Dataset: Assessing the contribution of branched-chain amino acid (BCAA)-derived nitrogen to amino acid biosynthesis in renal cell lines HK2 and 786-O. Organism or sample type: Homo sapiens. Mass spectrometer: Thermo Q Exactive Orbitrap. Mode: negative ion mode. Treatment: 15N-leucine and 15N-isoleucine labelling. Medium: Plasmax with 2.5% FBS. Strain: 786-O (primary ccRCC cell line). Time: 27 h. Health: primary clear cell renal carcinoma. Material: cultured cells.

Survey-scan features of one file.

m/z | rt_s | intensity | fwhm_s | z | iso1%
139.975 | 833 | 4.6e4 | 9 | - | -
144.975 | 834 | 4.2e5 | 63 | - | -
483.957 | 834 | 2.7e5 | 32 | - | -
80.917 | 834 | 2.2e5 | 8 | - | -
101.024 | 834 | 2.2e5 | 221 | - | -
96.978 | 834 | 1.8e5 | 8 | - | -
402.994 | 834 | 1.2e5 | 28 | - | -
270.888 | 834 | 9.1e4 | 120 | - | -
121.029 | 836 | 7.8e5 | 185 | - | -
117.928 | 836 | 2.2e5 | 14 | - | -
96.966 | 836 | 5.5e4 | 10 | - | -
505.928 | 836 | 5.2e4 | 29 | - | -
126.056 | 836 | 5.1e4 | 22 | - | -
123.902 | 837 | 6.2e5 | 51 | - | -
134.894 | 837 | 4.8e5 | 5 | - | -
125.900 | 837 | 2.4e5 | 18 | - | -
146.045 | 837 | 1.5e5 | 18 | - | -
136.891 | 837 | 1.3e5 | 6 | - | -
183.082 | 837 | 1.0e5 | 5 | - | -
194.896 | 837 | 6.1e4 | 31 | - | -
251.961 | 837 | 5.4e4 | 26 | - | -
219.207 | 837 | 5.2e4 | 26 | - | -
95.980 | 838 | 3.3e5 | 5 | - | -
96.960 | 838 | 2.4e5 | 6 | - | -
76.970 | 838 | 1.8e5 | 17 | - | -
87.009 | 838 | 1.2e5 | 215 | - | -
238.127 | 838 | 1.2e5 | 261 | - | -
151.040 | 838 | 1.1e5 | 276 | - | -
484.963 | 838 | 5.4e4 | 38 | - | -
239.139 | 840 | 4.3e5 | 257 | 1 | 15
273.882 | 840 | 3.2e5 | 129 | - | -
85.029 | 840 | 2.4e5 | 6 | - | -
143.915 | 840 | 2.3e5 | 99 | - | -
504.928 | 840 | 1.3e5 | 33 | - | -
194.914 | 840 | 5.5e4 | 8 | - | -
601.008 | 840 | 4.8e4 | 10 | - | -
579.026 | 841 | 6.9e5 | 11 | 1 | 33
129.092 | 841 | 5.9e5 | 26 | - | -
313.930 | 841 | 3.2e5 | 63 | - | -
80.917 | 841 | 2.4e5 | 26 | - | -
314.930 | 841 | 5.7e4 | 23 | - | -
105.936 | 842 | 7.1e5 | 13 | - | -
117.928 | 842 | 2.9e5 | 11 | - | -
102.056 | 842 | 2.6e5 | 9 | - | -
96.973 | 842 | 5.4e4 | 50 | - | -
107.934 | 843 | 3.3e5 | 45 | - | -
115.040 | 843 | 2.2e5 | 76 | - | -
140.919 | 843 | 1.8e5 | 237 | - | -
99.926 | 843 | 1.5e5 | 38 | - | -
78.919 | 845 | 2.0e5 | 40 | - | -
219.166 | 845 | 8.8e4 | 169 | - | -
78.959 | 846 | 5.5e5 | 28 | - | -
102.056 | 846 | 2.4e5 | 69 | - | -
294.867 | 846 | 6.5e4 | 116 | - | -
153.092 | 846 | 4.7e4 | 27 | - | -
235.953 | 847 | 3.8e5 | 131 | - | -
94.993 | 847 | 2.6e5 | 17 | - | -
95.980 | 850 | 3.2e5 | 18 | - | -
96.960 | 853 | 2.2e5 | 6 | - | -
118.918 | 853 | 1.4e5 | 17 | - | -
76.970 | 855 | 2.2e5 | 19 | - | -
125.900 | 855 | 1.6e5 | 8 | - | -
194.915 | 855 | 5.5e4 | 22 | - | -
115.920 | 856 | 6.2e4 | 214 | - | -
131.082 | 860 | 1.2e5 | 17 | - | -
96.960 | 861 | 1.7e5 | 10 | - | -
103.076 | 861 | 4.7e4 | 42 | - | -
95.980 | 863 | 3.4e5 | 12 | - | -
103.999 | 863 | 3.2e5 | 9 | - | -
481.976 | 863 | 3.0e5 | 46 | - | -
78.919 | 863 | 1.7e5 | 9 | - | -
125.900 | 863 | 1.6e5 | 8 | - | -
94.993 | 864 | 2.8e5 | 17 | - | -
99.926 | 864 | 1.2e5 | 17 | - | -
146.965 | 868 | 4.8e5 | 13 | - | -
105.936 | 870 | 5.9e5 | 9 | - | -
262.144 | 870 | 4.7e4 | 76 | - | -
103.999 | 872 | 3.0e5 | 10 | - | -
266.740 | 872 | 6.0e4 | 145 | - | -
78.959 | 874 | 4.3e5 | 9 | - | -
125.900 | 874 | 1.6e5 | 16 | - | -
120.045 | 874 | 6.8e4 | 220 | - | -
194.896 | 874 | 6.3e4 | 85 | - | -
144.975 | 876 | 4.2e5 | 20 | - | -
96.960 | 876 | 1.3e5 | 5 | - | -
132.923 | 876 | 8.1e4 | 173 | - | -
194.898 | 876 | 6.1e4 | 36 | - | -
382.821 | 876 | 5.8e4 | 27 | - | -
192.911 | 877 | 4.1e5 | 174 | - | -
80.917 | 877 | 2.2e5 | 17 | - | -
209.009 | 877 | 1.3e5 | 16 | 1 | 9
95.980 | 878 | 3.0e5 | 9 | - | -
114.934 | 878 | 1.6e5 | 167 | - | -
240.051 | 880 | 7.3e4 | 12 | - | -
170.082 | 880 | 6.3e4 | 221 | - | -
302.051 | 881 | 7.0e5 | 12 | 1 | 9
144.975 | 881 | 4.3e5 | 9 | - | -
115.040 | 881 | 2.0e5 | 12 | - | -
159.527 | 881 | 1.1e5 | 10 | - | -
118.927 | 881 | 1.1e5 | 75 | - | -
